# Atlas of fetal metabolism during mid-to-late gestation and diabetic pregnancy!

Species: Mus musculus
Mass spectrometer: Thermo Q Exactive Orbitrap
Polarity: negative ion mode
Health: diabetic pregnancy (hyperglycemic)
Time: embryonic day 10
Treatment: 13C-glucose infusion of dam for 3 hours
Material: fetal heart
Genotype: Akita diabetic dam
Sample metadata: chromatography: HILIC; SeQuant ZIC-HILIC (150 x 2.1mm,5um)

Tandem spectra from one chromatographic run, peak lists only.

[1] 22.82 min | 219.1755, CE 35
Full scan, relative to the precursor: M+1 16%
Mass | relative abundance (%)
:-: | :-:
219.0919 | 1.2
219.1402 | 0.8
219.1755 | 100.0
219.2487 | 0.5
219.2721 | 0.7

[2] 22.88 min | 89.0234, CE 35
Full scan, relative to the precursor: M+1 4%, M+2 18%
Mass | relative abundance (%)
:-: | :-:
56.9281 | 2.6
59.0124 | 3.5
73.0103 | 7.2
75.0433 | 3.1
89.0233 | 100.0

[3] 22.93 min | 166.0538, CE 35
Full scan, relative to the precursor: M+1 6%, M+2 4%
Mass | relative abundance (%)
:-: | :-:
79.9562 | 33.6
80.9640 | 3.0
166.0536 | 100.0

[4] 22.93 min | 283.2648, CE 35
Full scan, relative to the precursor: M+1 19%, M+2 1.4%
Mass | relative abundance (%)
:-: | :-:
283.1299 | 0.5
283.2647 | 100.0
283.3177 | 0.8
283.3271 | 0.6

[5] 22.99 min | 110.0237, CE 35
Mass | relative abundance (%)
:-: | :-:
50.4378 | 61.7
52.1658 | 77.0
55.5427 | 70.1
57.7736 | 65.5
91.2417 | 100.0
100.7935 | 66.2
108.0717 | 71.0

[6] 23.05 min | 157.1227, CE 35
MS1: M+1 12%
Mass | relative abundance (%)
:-: | :-:
69.0764 | 2.0
69.0816 | 1.7
74.9925 | 2.5
90.9702 | 41.7
95.9068 | 2.0
113.0598 | 7.1
121.8784 | 1.8
134.9716 | 2.7
157.1228 | 100.0

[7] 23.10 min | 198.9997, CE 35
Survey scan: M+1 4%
Mass | relative abundance (%)
:-: | :-:
58.9927 | 22.5
68.9946 | 28.6
128.9960 | 100.0
130.9916 | 2.3
146.9868 | 14.0
180.9425 | 2.0

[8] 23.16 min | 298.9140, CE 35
Mass | relative abundance (%)
:-: | :-:
167.2176 | 3.1
214.9135 | 14.4
217.2173 | 3.1
232.9245 | 11.9
280.9036 | 100.0
298.9141 | 18.5

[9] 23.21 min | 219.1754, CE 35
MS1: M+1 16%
Mass | relative abundance (%)
:-: | :-:
133.0648 | 0.9
219.1755 | 100.0

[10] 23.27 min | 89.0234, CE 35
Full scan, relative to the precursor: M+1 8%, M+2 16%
Mass | relative abundance (%)
:-: | :-:
71.0128 | 5.7
73.0102 | 7.0
89.0234 | 100.0

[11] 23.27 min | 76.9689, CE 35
Mass | relative abundance (%)
:-: | :-:
59.9662 | 1.1
59.9841 | 1.4
76.9689 | 100.0

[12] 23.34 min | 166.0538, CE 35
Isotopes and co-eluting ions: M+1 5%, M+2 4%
Mass | relative abundance (%)
:-: | :-:
79.9562 | 33.5
80.9640 | 3.0
166.0537 | 100.0

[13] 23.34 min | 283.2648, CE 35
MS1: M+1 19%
Mass | relative abundance (%)
:-: | :-:
80.8720 | 0.7
283.2647 | 100.0

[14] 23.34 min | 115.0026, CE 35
Mass | relative abundance (%)
:-: | :-:
59.0126 | 3.8
68.9179 | 2.8
68.9946 | 6.2
71.0127 | 100.0
71.0489 | 8.5
108.9119 | 3.1
115.0026 | 10.4

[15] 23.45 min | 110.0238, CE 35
Mass | relative abundance (%)
:-: | :-:
63.1301 | 95.1
70.9650 | 98.6
85.3457 | 100.0

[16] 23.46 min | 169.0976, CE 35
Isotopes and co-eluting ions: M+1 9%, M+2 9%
Mass | relative abundance (%)
:-: | :-:
59.9105 | 2.4
71.0127 | 4.6
75.0203 | 2.5
81.9520 | 3.0
82.0288 | 3.4
125.0962 | 6.3
166.0367 | 2.9
169.0975 | 100.0

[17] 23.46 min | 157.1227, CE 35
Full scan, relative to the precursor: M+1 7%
Mass | relative abundance (%)
:-: | :-:
51.9680 | 1.7
73.9448 | 1.7
90.1065 | 2.0
90.9702 | 10.2
113.0598 | 8.2
125.0230 | 1.9
157.1227 | 100.0

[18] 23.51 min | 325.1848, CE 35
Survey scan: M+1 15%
Mass | relative abundance (%)
:-: | :-:
122.9210 | 2.0
183.0118 | 7.6
203.2142 | 1.6
212.1084 | 2.4
325.1851 | 100.0

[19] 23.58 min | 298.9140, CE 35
Mass | relative abundance (%)
:-: | :-:
91.0783 | 2.7
104.9308 | 2.5
128.8909 | 2.8
166.0536 | 3.5
193.1051 | 2.9
214.9141 | 19.9
232.9234 | 13.8
280.9036 | 100.0
298.9136 | 16.5

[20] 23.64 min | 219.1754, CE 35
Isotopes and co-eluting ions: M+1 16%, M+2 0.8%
Mass | relative abundance (%)
:-: | :-:
219.0855 | 1.2
219.1182 | 0.5
219.1409 | 1.2
219.1755 | 100.0
219.2200 | 1.0
219.2531 | 1.0

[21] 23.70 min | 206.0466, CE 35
Mass | relative abundance (%)
:-: | :-:
79.9561 | 5.1
166.0537 | 100.0
166.1130 | 2.7
183.9115 | 2.2

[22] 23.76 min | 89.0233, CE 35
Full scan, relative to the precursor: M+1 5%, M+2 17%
Mass | relative abundance (%)
:-: | :-:
59.0126 | 5.3
71.0125 | 2.7
73.0101 | 8.5
89.0233 | 100.0

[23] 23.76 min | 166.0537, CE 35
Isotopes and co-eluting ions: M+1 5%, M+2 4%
Mass | relative abundance (%)
:-: | :-:
79.9562 | 35.1
80.9641 | 2.7
166.0537 | 100.0

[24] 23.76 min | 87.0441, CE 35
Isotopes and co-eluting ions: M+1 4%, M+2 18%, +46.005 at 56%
Mass | relative abundance (%)
:-: | :-:
53.3874 | 4.4
63.8005 | 4.3
65.7269 | 4.1
72.6897 | 4.2
82.7351 | 4.1
87.0441 | 100.0

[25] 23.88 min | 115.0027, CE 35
Mass | relative abundance (%)
:-: | :-:
59.0123 | 3.5
64.0077 | 3.6
68.9945 | 10.0
71.0127 | 100.0
71.0490 | 4.5
115.0025 | 8.9

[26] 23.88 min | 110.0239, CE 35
Mass | relative abundance (%)
:-: | :-:
50.1689 | 81.9
52.2611 | 78.2
63.5827 | 90.5
65.6253 | 89.8
70.0496 | 99.3
70.7873 | 84.7
89.3549 | 100.0

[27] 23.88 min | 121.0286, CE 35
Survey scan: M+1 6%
Mass | relative abundance (%)
:-: | :-:
51.0813 | 2.5
51.9340 | 2.7
52.9458 | 2.4
57.0564 | 2.6
71.9725 | 2.8
93.0334 | 6.5
94.9920 | 27.0
117.9212 | 3.5
121.0285 | 100.0

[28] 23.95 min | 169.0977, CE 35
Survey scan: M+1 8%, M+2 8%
Mass | relative abundance (%)
:-: | :-:
66.0337 | 3.3
67.0385 | 3.3
71.0125 | 6.0
125.0963 | 7.3
134.1147 | 2.9
169.0975 | 100.0

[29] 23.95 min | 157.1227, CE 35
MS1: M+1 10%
Mass | relative abundance (%)
:-: | :-:
90.9702 | 4.1
95.0488 | 2.1
95.8675 | 1.7
103.0824 | 1.7
111.0819 | 1.8
113.0599 | 11.0
147.1249 | 2.0
157.1227 | 100.0

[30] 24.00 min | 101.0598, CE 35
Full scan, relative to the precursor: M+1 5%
Mass | relative abundance (%)
:-: | :-:
57.0334 | 82.9
59.0127 | 100.0
59.0239 | 17.5
59.0491 | 21.6

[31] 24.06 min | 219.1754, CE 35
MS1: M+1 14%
Mass | relative abundance (%)
:-: | :-:
219.1327 | 1.0
219.1394 | 1.0
219.1754 | 100.0
219.2594 | 1.3

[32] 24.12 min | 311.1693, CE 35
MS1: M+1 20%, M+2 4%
Mass | relative abundance (%)
:-: | :-:
73.8832 | 1.0
170.8304 | 1.0
183.0118 | 7.1
237.1256 | 1.8
297.2079 | 1.2
311.1693 | 100.0

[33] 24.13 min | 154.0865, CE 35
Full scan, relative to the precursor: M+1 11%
Mass | relative abundance (%)
:-: | :-:
65.8586 | 5.9
66.1225 | 5.9
79.4874 | 5.3
95.0056 | 7.8
96.3033 | 6.2
154.0867 | 100.0

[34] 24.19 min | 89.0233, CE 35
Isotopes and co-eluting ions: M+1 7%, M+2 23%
Mass | relative abundance (%)
:-: | :-:
59.0126 | 4.7
73.0101 | 8.9
89.0234 | 100.0

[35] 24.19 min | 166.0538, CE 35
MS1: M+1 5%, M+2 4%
Mass | relative abundance (%)
:-: | :-:
79.9562 | 34.5
80.9640 | 3.2
166.0537 | 100.0

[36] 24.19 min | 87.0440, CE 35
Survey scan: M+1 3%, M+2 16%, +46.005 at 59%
Mass | relative abundance (%)
:-: | :-:
70.9554 | 4.4
72.0937 | 4.0
80.1090 | 4.1
87.0441 | 100.0

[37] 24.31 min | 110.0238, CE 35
Mass | relative abundance (%)
:-: | :-:
58.2822 | 74.3
59.7367 | 77.5
61.0587 | 90.5
61.6379 | 87.0
67.4115 | 82.2
72.9407 | 88.4
75.6099 | 100.0

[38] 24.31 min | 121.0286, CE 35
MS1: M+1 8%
Mass | relative abundance (%)
:-: | :-:
64.9548 | 2.8
93.0336 | 9.0
94.9919 | 18.4
121.0285 | 100.0

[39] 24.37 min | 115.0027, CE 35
Mass | relative abundance (%)
:-: | :-:
52.9045 | 2.5
59.0126 | 4.3
68.9944 | 6.5
71.0127 | 100.0
71.0490 | 9.0
115.0026 | 8.4

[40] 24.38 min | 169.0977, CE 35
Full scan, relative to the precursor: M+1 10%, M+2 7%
Mass | relative abundance (%)
:-: | :-:
68.0129 | 2.4
68.0880 | 2.3
71.0126 | 5.2
125.0962 | 7.4
140.0710 | 2.6
144.0206 | 2.8
169.0976 | 100.0
